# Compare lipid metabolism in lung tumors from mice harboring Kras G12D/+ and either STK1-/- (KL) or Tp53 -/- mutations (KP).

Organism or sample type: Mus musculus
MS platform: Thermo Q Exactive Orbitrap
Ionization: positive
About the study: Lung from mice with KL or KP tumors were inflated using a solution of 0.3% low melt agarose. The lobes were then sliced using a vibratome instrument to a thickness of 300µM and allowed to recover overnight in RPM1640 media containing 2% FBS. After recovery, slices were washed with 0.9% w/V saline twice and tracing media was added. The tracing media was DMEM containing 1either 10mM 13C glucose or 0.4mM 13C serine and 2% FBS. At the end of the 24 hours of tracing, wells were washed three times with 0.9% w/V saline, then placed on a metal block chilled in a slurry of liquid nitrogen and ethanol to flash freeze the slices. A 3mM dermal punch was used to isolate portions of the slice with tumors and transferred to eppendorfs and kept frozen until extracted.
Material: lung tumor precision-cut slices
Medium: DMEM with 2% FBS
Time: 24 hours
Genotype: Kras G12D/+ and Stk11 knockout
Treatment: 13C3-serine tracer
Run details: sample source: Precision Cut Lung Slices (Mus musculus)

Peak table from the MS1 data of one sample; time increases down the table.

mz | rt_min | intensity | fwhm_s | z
691.574 | 11.48 | 1.3e6 | 3 | 1
824.579 | 11.48 | 1.3e6 | 9 | -
722.562 | 11.48 | 1.3e6 | 5 | -
1479.113 | 11.48 | 1.2e6 | 3 | 1
886.822 | 11.48 | 1.2e6 | 8 | -
666.507 | 11.48 | 1.0e6 | 8 | -
745.551 | 11.48 | 7.4e5 | 5 | -
1522.082 | 11.48 | 6.2e5 | 4 | 1
914.610 | 11.48 | 6.0e5 | 7 | -
857.594 | 11.48 | 5.9e5 | 2 | -
738.658 | 11.48 | 5.6e5 | 8 | -
918.605 | 11.48 | 5.4e5 | 6 | -
897.584 | 11.49 | 2.2e6 | 4 | 1
894.600 | 11.49 | 1.5e6 | 4 | 1
818.592 | 11.49 | 1.0e6 | 8 | -
775.714 | 11.49 | 5.5e5 | 7 | -
989.622 | 11.49 | 4.9e5 | 3 | 1
637.555 | 11.49 | 1.8e6 | 4 | 1
864.639 | 11.49 | 1.1e6 | 4 | 1
1503.116 | 11.49 | 7.3e5 | 3 | -
1609.102 | 11.49 | 6.4e5 | 5 | -
676.490 | 11.49 | 5.8e5 | 5 | -
641.550 | 11.49 | 5.2e5 | 10 | -
1475.086 | 11.50 | 1.9e6 | 4 | 1
1516.111 | 11.50 | 1.1e6 | 5 | -
1634.112 | 11.50 | 1.0e6 | 4 | 1
1564.114 | 11.50 | 6.3e5 | 5 | -
681.522 | 11.51 | 4.2e6 | 4 | 1
1421.104 | 11.51 | 4.1e6 | 4 | 1
636.496 | 11.51 | 2.7e6 | 6 | 1
1426.135 | 11.51 | 2.2e6 | 3 | 1
1581.137 | 11.51 | 2.0e6 | 3 | 1
1507.121 | 11.51 | 1.8e6 | 4 | 1
1441.073 | 11.51 | 1.5e6 | 4 | 1
840.609 | 11.51 | 7.5e5 | 3 | -
1457.106 | 11.51 | 5.9e5 | 3 | 1
850.558 | 11.51 | 5.8e5 | 8 | -
819.595 | 11.51 | 5.6e5 | 8 | -
680.513 | 11.51 | 5.4e5 | 2 | -
1429.126 | 11.52 | 8.9e5 | 2 | -
685.564 | 11.52 | 6.7e5 | 5 | -
708.589 | 11.52 | 6.1e5 | 3 | -
690.543 | 11.53 | 4.4e6 | 8 | 1
1557.136 | 11.53 | 3.3e6 | 3 | 1
873.584 | 11.53 | 2.4e6 | 5 | 1
613.555 | 11.53 | 2.1e6 | 5 | 1
741.530 | 11.53 | 1.0e6 | 4 | -
1610.113 | 11.53 | 8.8e5 | 4 | 1
1418.076 | 11.53 | 8.4e5 | 2 | -
712.525 | 11.54 | 4.4e6 | 5 | 1
776.580 | 11.54 | 1.9e6 | 5 | 1
836.521 | 11.54 | 1.2e6 | 5 | -
1511.137 | 11.54 | 1.2e6 | 3 | 1
1586.108 | 11.54 | 9.3e5 | 4 | 1
776.542 | 11.54 | 8.6e5 | 4 | -
1393.111 | 11.54 | 6.8e5 | 3 | -
661.527 | 11.55 | 4.8e6 | 5 | 1
1533.136 | 11.55 | 2.4e6 | 3 | 1
1432.091 | 11.55 | 9.3e5 | 5 | -
1584.100 | 11.55 | 9.1e5 | 7 | -
1560.099 | 11.56 | 4.2e6 | 5 | 1
1425.070 | 11.56 | 2.2e6 | 6 | 1
768.573 | 11.56 | 2.0e6 | 4 | 1
762.542 | 11.56 | 1.1e6 | 4 | -
810.600 | 11.56 | 8.9e5 | 5 | -
682.561 | 11.56 | 3.0e6 | 6 | 1
882.605 | 11.56 | 1.9e6 | 5 | -
1498.082 | 11.56 | 1.4e6 | 4 | 1
751.547 | 11.56 | 9.3e5 | 7 | -
1460.072 | 11.57 | 5.2e5 | 3 | -
865.579 | 11.58 | 1.8e6 | 7 | 1
1571.109 | 11.58 | 9.7e5 | 3 | 1
784.565 | 11.58 | 7.6e5 | 9 | -
1367.056 | 11.58 | 6.6e5 | 5 | -
1424.067 | 11.59 | 2.5e6 | 6 | -
1511.086 | 11.59 | 2.3e6 | 5 | -
813.525 | 11.59 | 1.9e6 | 5 | -
772.547 | 11.59 | 1.3e6 | 5 | -
883.609 | 11.59 | 1.0e6 | 7 | -
725.510 | 11.59 | 1.0e6 | 3 | -
1543.077 | 11.59 | 5.9e5 | 8 | -
670.480 | 11.60 | 2.7e6 | 5 | -
1434.051 | 11.60 | 2.4e6 | 6 | 1
744.493 | 11.60 | 1.6e6 | 7 | -
1518.072 | 11.60 | 1.2e6 | 4 | 1
1544.087 | 11.60 | 1.0e6 | 6 | 1
521.512 | 11.60 | 6.2e5 | 10 | -
715.545 | 11.61 | 2.6e6 | 6 | -
1070.794 | 11.61 | 9.9e5 | 4 | -
812.521 | 11.62 | 2.4e6 | 6 | -
1470.089 | 11.62 | 1.2e6 | 5 | 1
1420.073 | 11.62 | 1.0e6 | 6 | -
1444.037 | 11.63 | 2.3e6 | 5 | 1
1494.051 | 11.63 | 1.3e6 | 3 | 1
898.768 | 11.63 | 8.2e5 | 5 | -
765.585 | 11.63 | 7.8e5 | 7 | -
726.012 | 11.63 | 7.8e5 | 3 | -
1450.083 | 11.63 | 3.7e6 | 4 | 1
1474.083 | 11.63 | 1.7e6 | 5 | 1
842.571 | 11.63 | 1.5e6 | 4 | -
1586.115 | 11.63 | 1.0e6 | 5 | -
720.495 | 11.64 | 4.7e6 | 5 | 1
932.621 | 11.64 | 4.3e6 | 4 | 1
1483.094 | 11.64 | 3.3e6 | 3 | 1
915.594 | 11.64 | 3.3e6 | 5 | 1
766.594 | 11.64 | 3.0e6 | 5 | 1
738.541 | 11.64 | 2.5e6 | 4 | 1
750.505 | 11.64 | 1.0e6 | 4 | -
745.497 | 11.64 | 1.0e6 | 7 | -
1370.022 | 11.64 | 1.0e6 | 4 | 1
1426.027 | 11.64 | 8.4e5 | 4 | -
692.522 | 11.64 | 8.1e5 | 4 | -
578.522 | 11.64 | 7.3e5 | 3 | -
899.599 | 11.64 | 6.8e5 | 3 | -
714.541 | 11.65 | 4.4e6 | 7 | -
880.584 | 11.65 | 4.1e6 | 4 | 1
736.583 | 11.65 | 2.2e6 | 4 | 1
809.577 | 11.65 | 1.9e6 | 4 | -
834.583 | 11.65 | 1.5e6 | 6 | 1
840.610 | 11.65 | 7.5e5 | 4 | -
575.502 | 11.65 | 6.9e5 | 8 | -
888.514 | 11.65 | 6.3e5 | 5 | -
839.559 | 11.66 | 3.6e6 | 6 | -
841.568 | 11.66 | 2.8e6 | 6 | -
657.235 | 11.66 | 2.3e6 | 3 | 1
817.568 | 11.66 | 2.2e6 | 3 | -
678.543 | 11.66 | 1.7e6 | 4 | -
972.733 | 11.66 | 9.8e5 | 3 | -
929.836 | 11.66 | 9.3e5 | 4 | 1
799.546 | 11.66 | 9.2e5 | 5 | 1
826.557 | 11.66 | 8.7e5 | 3 | -
523.472 | 11.66 | 8.5e5 | 4 | -
686.555 | 11.66 | 5.5e5 | 4 | -
814.559 | 11.67 | 4.1e6 | 5 | -
704.523 | 11.67 | 1.7e6 | 5 | -
1446.089 | 11.67 | 1.6e6 | 3 | 1
672.495 | 11.67 | 9.8e5 | 4 | -
822.744 | 11.67 | 7.3e5 | 4 | -
531.462 | 11.67 | 6.7e5 | 4 | -
774.711 | 11.67 | 6.6e5 | 3 | -
1516.121 | 11.68 | 5.4e6 | 3 | -
818.569 | 11.68 | 2.6e6 | 4 | 1
1563.118 | 11.68 | 1.3e6 | 4 | 1
726.506 | 11.68 | 1.3e6 | 3 | -
1470.051 | 11.68 | 1.2e6 | 4 | 1
524.530 | 11.68 | 1.2e6 | 3 | -
788.558 | 11.68 | 1.1e6 | 5 | -
1547.101 | 11.68 | 7.3e5 | 5 | -
1500.097 | 11.68 | 6.7e5 | 4 | -
1396.036 | 11.68 | 6.5e5 | 3 | -
518.492 | 11.69 | 4.1e6 | 5 | 1
1435.120 | 11.69 | 4.1e6 | 5 | 1
716.558 | 11.69 | 3.5e6 | 10 | 1
1476.097 | 11.69 | 1.7e6 | 5 | 1
1509.109 | 11.69 | 1.7e6 | 3 | 1
857.587 | 11.69 | 1.6e6 | 9 | -
537.506 | 11.69 | 1.5e6 | 2 | -
1428.042 | 11.69 | 9.7e5 | 3 | -
1447.051 | 11.69 | 8.1e5 | 6 | -
1460.065 | 11.69 | 8.0e5 | 3 | -
542.540 | 11.69 | 7.2e5 | 5 | -
1462.139 | 11.70 | 8.7e5 | 3 | -
1470.193 | 11.70 | 8.4e5 | 3 | -
536.503 | 11.70 | 2.7e6 | 5 | -
1472.106 | 11.70 | 1.6e6 | 7 | 1
737.566 | 11.70 | 1.1e6 | 9 | -
1497.070 | 11.70 | 1.1e6 | 4 | -
751.527 | 11.72 | 6.6e5 | 3 | -
1522.106 | 11.73 | 2.6e6 | 7 | -
1109.318 | 11.73 | 1.3e6 | 4 | 1
698.512 | 11.74 | 1.9e6 | 6 | -
631.565 | 11.75 | 8.4e5 | 10 | -
1523.110 | 11.76 | 2.1e6 | 5 | -
771.571 | 11.76 | 1.9e6 | 5 | -
1448.103 | 11.76 | 1.3e6 | 3 | -
858.587 | 11.76 | 1.2e6 | 9 | -
1502.114 | 11.76 | 9.6e5 | 2 | -
743.542 | 11.76 | 8.9e5 | 5 | 2
737.387 | 11.76 | 6.4e5 | 7 | -
856.584 | 11.77 | 3.8e6 | 9 | -
704.594 | 11.77 | 1.4e6 | 4 | -
816.558 | 11.77 | 1.1e6 | 4 | -
794.570 | 11.77 | 5.0e6 | 9 | 1
770.509 | 11.77 | 2.0e6 | 8 | 1
824.751 | 11.77 | 1.7e6 | 4 | -
839.557 | 11.77 | 1.5e6 | 9 | -
549.487 | 11.77 | 1.5e6 | 5 | -
897.770 | 11.77 | 1.4e6 | 3 | -
864.590 | 11.77 | 1.1e6 | 3 | -
1454.059 | 11.77 | 1.0e6 | 3 | -
793.569 | 11.78 | 4.3e6 | 8 | -
770.569 | 11.78 | 3.7e6 | 6 | -
945.772 | 11.78 | 1.5e6 | 6 | 1
702.587 | 11.78 | 1.4e6 | 4 | -
812.675 | 11.78 | 1.2e6 | 4 | -
930.845 | 11.78 | 1.0e6 | 4 | -
822.599 | 11.79 | 2.9e6 | 4 | 1
874.767 | 11.79 | 2.3e6 | 4 | 1
860.806 | 11.79 | 1.8e6 | 6 | 1
821.742 | 11.79 | 1.5e6 | 5 | -
931.842 | 11.79 | 1.4e6 | 6 | -
738.659 | 11.79 | 1.1e6 | 4 | -
769.556 | 11.79 | 7.6e5 | 5 | -
870.753 | 11.80 | 2.6e6 | 4 | -
896.769 | 11.80 | 2.2e6 | 5 | -
746.511 | 11.80 | 2.0e6 | 7 | -
844.587 | 11.80 | 1.3e6 | 4 | -
762.600 | 11.80 | 1.1e6 | 4 | -
700.572 | 11.80 | 9.7e5 | 3 | -
556.530 | 11.80 | 9.2e5 | 5 | -
747.600 | 11.81 | 1.0e6 | 4 | -
1496.066 | 11.82 | 4.6e6 | 5 | 1
1511.151 | 11.82 | 1.8e6 | 3 | 1
929.835 | 11.82 | 1.4e6 | 7 | -
1562.111 | 11.82 | 1.3e6 | 4 | 1
1572.130 | 11.82 | 1.3e6 | 3 | -
788.558 | 11.82 | 9.2e5 | 5 | -
724.527 | 11.83 | 9.0e5 | 5 | -
789.562 | 11.83 | 8.6e5 | 2 | -
1587.117 | 11.84 | 8.9e5 | 3 | -
704.559 | 11.84 | 1.2e6 | 7 | -
786.502 | 11.84 | 8.9e5 | 3 | -
790.538 | 11.84 | 8.3e5 | 3 | -
1488.099 | 11.85 | 4.2e6 | 7 | 1
623.502 | 11.86 | 1.9e6 | 3 | -
1422.089 | 11.86 | 8.1e5 | 3 | -
692.548 | 11.87 | 2.6e6 | 3 | -
1528.036 | 11.87 | 1.2e6 | 4 | 1
866.625 | 11.88 | 2.4e6 | 6 | 1
763.584 | 11.88 | 1.3e6 | 3 | -
1484.069 | 11.88 | 1.3e6 | 3 | -
1496.107 | 11.89 | 1.4e6 | 5 | 1
1505.079 | 11.89 | 1.3e6 | 6 | -
824.579 | 11.89 | 8.6e5 | 11 | -
1506.131 | 11.89 | 7.9e5 | 4 | -
1472.107 | 11.90 | 3.6e6 | 5 | 1
1480.073 | 11.90 | 1.8e6 | 4 | 1
1472.066 | 11.90 | 1.3e6 | 12 | -
816.590 | 11.91 | 1.5e6 | 6 | -
1460.067 | 11.91 | 1.1e6 | 4 | -
734.511 | 11.91 | 9.9e5 | 5 | -
1481.038 | 11.91 | 4.0e6 | 5 | 1
747.515 | 11.91 | 1.1e6 | 9 | -
773.529 | 11.92 | 2.6e6 | 5 | -
1504.035 | 11.92 | 1.8e6 | 5 | 1
1423.093 | 11.92 | 6.6e5 | 7 | -
599.503 | 11.93 | 3.9e6 | 6 | 1
772.528 | 11.93 | 3.1e6 | 8 | -
1432.036 | 11.93 | 1.4e6 | 5 | 1
768.581 | 11.93 | 1.1e6 | 5 | -
728.522 | 11.93 | 7.5e5 | 8 | -
817.592 | 11.93 | 7.0e5 | 9 | -
648.495 | 11.94 | 3.4e6 | 5 | -
1456.036 | 11.95 | 4.7e6 | 4 | 1
1480.035 | 11.95 | 3.8e6 | 5 | -
575.503 | 11.95 | 3.3e6 | 7 | 1
750.532 | 11.95 | 2.1e6 | 3 | -
882.600 | 11.95 | 2.1e6 | 5 | 1
738.505 | 11.95 | 1.8e6 | 7 | -
1424.104 | 11.95 | 1.6e6 | 6 | 1
1448.066 | 11.95 | 1.4e6 | 6 | 1
1640.159 | 11.95 | 1.3e6 | 3 | -
1506.086 | 11.95 | 1.2e6 | 8 | 1
710.512 | 11.95 | 9.9e5 | 6 | -
818.624 | 11.95 | 9.0e5 | 5 | -
1408.072 | 11.95 | 7.6e5 | 4 | -
1474.122 | 11.96 | 4.5e6 | 10 | 1
800.579 | 11.96 | 3.1e6 | 4 | 1
1573.102 | 11.96 | 2.6e6 | 3 | -
762.503 | 11.96 | 2.0e6 | 7 | 1
1433.079 | 11.96 | 1.0e6 | 4 | -
1464.045 | 11.96 | 7.2e5 | 4 | -
743.606 | 11.96 | 6.8e5 | 5 | -
1549.101 | 11.97 | 4.0e6 | 6 | -
754.616 | 11.97 | 1.4e6 | 4 | -
603.534 | 11.97 | 5.4e5 | 7 | -
793.589 | 11.97 | 3.6e6 | 9 | -
754.574 | 11.97 | 2.2e6 | 6 | 1
792.564 | 11.97 | 1.8e6 | 7 | -
1438.121 | 11.97 | 1.1e6 | 3 | -
1553.130 | 11.97 | 1.1e6 | 6 | -
714.540 | 11.97 | 1.1e6 | 6 | -
1530.051 | 11.97 | 1.0e6 | 8 | 1
1641.165 | 11.97 | 9.2e5 | 4 | 1
1486.083 | 11.97 | 8.9e5 | 5 | -
781.621 | 11.97 | 8.4e5 | 6 | -
649.519 | 11.97 | 6.0e5 | 3 | -
1525.098 | 11.98 | 5.0e6 | 6 | 1
522.597 | 11.98 | 4.9e6 | 7 | -
1528.130 | 11.98 | 4.2e6 | 5 | 1
523.600 | 11.98 | 2.9e6 | 7 | -
1509.162 | 11.98 | 1.9e6 | 4 | 1
1483.051 | 11.98 | 1.4e6 | 8 | 1
1559.178 | 11.98 | 1.2e6 | 4 | -
1561.185 | 11.98 | 1.1e6 | 4 | -
837.546 | 11.98 | 1.0e6 | 12 | -
730.575 | 11.98 | 8.5e5 | 4 | 1
1598.114 | 11.98 | 7.3e5 | 4 | 1
804.590 | 11.98 | 5.4e5 | 4 | -
1554.146 | 11.99 | 4.4e6 | 5 | 1
1550.109 | 11.99 | 3.3e6 | 5 | 1
768.590 | 11.99 | 2.4e6 | 7 | -
1506.048 | 11.99 | 1.5e6 | 9 | 1
649.498 | 11.99 | 1.4e6 | 5 | -
750.595 | 11.99 | 1.4e6 | 4 | -
650.511 | 11.99 | 1.2e6 | 4 | -
1462.081 | 11.99 | 8.2e5 | 7 | 1
795.574 | 11.99 | 6.6e5 | 5 | -
718.563 | 12.00 | 5.2e6 | 2 | -
830.566 | 12.00 | 4.9e6 | 6 | 1
1574.111 | 12.00 | 2.6e6 | 5 | 1
742.573 | 12.00 | 2.4e6 | 7 | 1
846.754 | 12.00 | 1.5e6 | 8 | 1
625.518 | 12.00 | 1.4e6 | 5 | 1
698.511 | 12.00 | 1.2e6 | 7 | -
896.770 | 12.00 | 1.1e6 | 7 | 1
1512.099 | 12.00 | 8.9e5 | 8 | 1
577.518 | 12.00 | 7.2e5 | 5 | -
846.539 | 12.00 | 5.0e5 | 4 | -
840.574 | 12.01 | 3.6e6 | 8 | 1
1530.143 | 12.01 | 3.6e6 | 7 | 1
1498.125 | 12.01 | 2.2e6 | 6 | 1
750.544 | 12.01 | 1.9e6 | 3 | -
1535.174 | 12.01 | 1.2e6 | 4 | 1
1532.062 | 12.01 | 1.1e6 | 5 | 1
720.609 | 12.01 | 1.0e6 | 4 | 1
886.822 | 12.01 | 9.0e5 | 7 | -
1571.170 | 12.01 | 8.5e5 | 7 | -
774.712 | 12.01 | 7.4e5 | 5 | -
995.788 | 12.01 | 6.9e5 | 6 | -
1434.082 | 12.01 | 5.8e5 | 3 | -
883.798 | 12.01 | 4.8e5 | 3 | -
1422.088 | 12.01 | 4.8e5 | 3 | -
859.604 | 12.02 | 3.6e6 | 6 | -
859.652 | 12.02 | 2.7e6 | 6 | 1
704.522 | 12.02 | 2.6e6 | 5 | 1
920.770 | 12.02 | 2.3e6 | 6 | 1
788.520 | 12.02 | 2.0e6 | 4 | -
843.584 | 12.02 | 1.8e6 | 10 | 1
861.809 | 12.02 | 1.8e6 | 5 | 1
823.748 | 12.02 | 9.2e5 | 5 | 1
934.821 | 12.02 | 8.3e5 | 3 | 1
970.785 | 12.02 | 7.6e5 | 6 | -
1265.845 | 12.02 | 5.3e5 | 5 | -
884.803 | 12.02 | 5.1e5 | 5 | -
812.542 | 12.03 | 2.6e6 | 7 | 1
544.457 | 12.03 | 2.5e6 | 4 | 1
868.642 | 12.03 | 1.5e6 | 5 | 1
1508.061 | 12.03 | 1.2e6 | 6 | 1
601.519 | 12.03 | 1.1e6 | 4 | -
1463.125 | 12.03 | 1.1e6 | 4 | 1
531.462 | 12.03 | 1.0e6 | 5 | -
627.534 | 12.03 | 9.1e5 | 9 | -
812.615 | 12.03 | 8.7e5 | 6 | -
731.542 | 12.03 | 8.2e5 | 8 | -
512.197 | 12.03 | 6.4e5 | 4 | -
1432.074 | 12.03 | 5.9e5 | 4 | -
1409.114 | 12.03 | 5.6e5 | 3 | -
657.235 | 12.04 | 1.5e6 | 4 | -
816.554 | 12.04 | 1.4e6 | 5 | -
815.992 | 12.04 | 1.3e6 | 3 | -
997.796 | 12.04 | 1.1e6 | 5 | -
889.020 | 12.04 | 7.5e5 | 4 | 2
551.503 | 12.04 | 6.0e5 | 8 | -
1476.134 | 12.04 | 4.2e6 | 8 | 1
719.605 | 12.04 | 3.0e6 | 4 | -
931.842 | 12.04 | 2.6e6 | 6 | 1
860.806 | 12.04 | 2.5e6 | 5 | -
923.779 | 12.04 | 2.3e6 | 6 | 1
754.536 | 12.04 | 2.3e6 | 7 | 1
928.832 | 12.04 | 2.2e6 | 8 | 1
740.555 | 12.04 | 2.0e6 | 4 | -
780.590 | 12.04 | 1.5e6 | 3 | 1
994.785 | 12.04 | 1.5e6 | 7 | -
788.542 | 12.04 | 1.2e6 | 8 | -
812.653 | 12.04 | 1.0e6 | 5 | -
789.523 | 12.04 | 1.0e6 | 5 | -
1459.093 | 12.04 | 1.0e6 | 4 | -
850.767 | 12.04 | 9.3e5 | 3 | -
910.822 | 12.04 | 8.7e5 | 2 | -
973.795 | 12.04 | 8.4e5 | 5 | -
705.562 | 12.04 | 7.3e5 | 3 | -
779.541 | 12.04 | 6.5e5 | 4 | -
1309.837 | 12.04 | 5.4e5 | 3 | -
1440.044 | 12.04 | 5.3e5 | 4 | -
971.788 | 12.04 | 5.2e5 | 5 | -
774.543 | 12.05 | 2.4e6 | 4 | -
1522.122 | 12.05 | 2.1e6 | 3 | -
1598.150 | 12.05 | 1.5e6 | 3 | 1
1536.136 | 12.05 | 1.4e6 | 2 | -
838.558 | 12.05 | 1.4e6 | 9 | 1
818.604 | 12.05 | 1.3e6 | 3 | 1
738.540 | 12.05 | 1.3e6 | 5 | 1
860.607 | 12.05 | 9.7e5 | 6 | -
849.764 | 12.05 | 9.3e5 | 6 | -
1630.978 | 12.05 | 8.7e5 | 2 | -
1578.144 | 12.05 | 7.3e5 | 5 | -
887.824 | 12.05 | 5.7e5 | 6 | -
517.446 | 12.05 | 5.5e5 | 4 | -
1480.076 | 12.05 | 5.4e5 | 3 | -
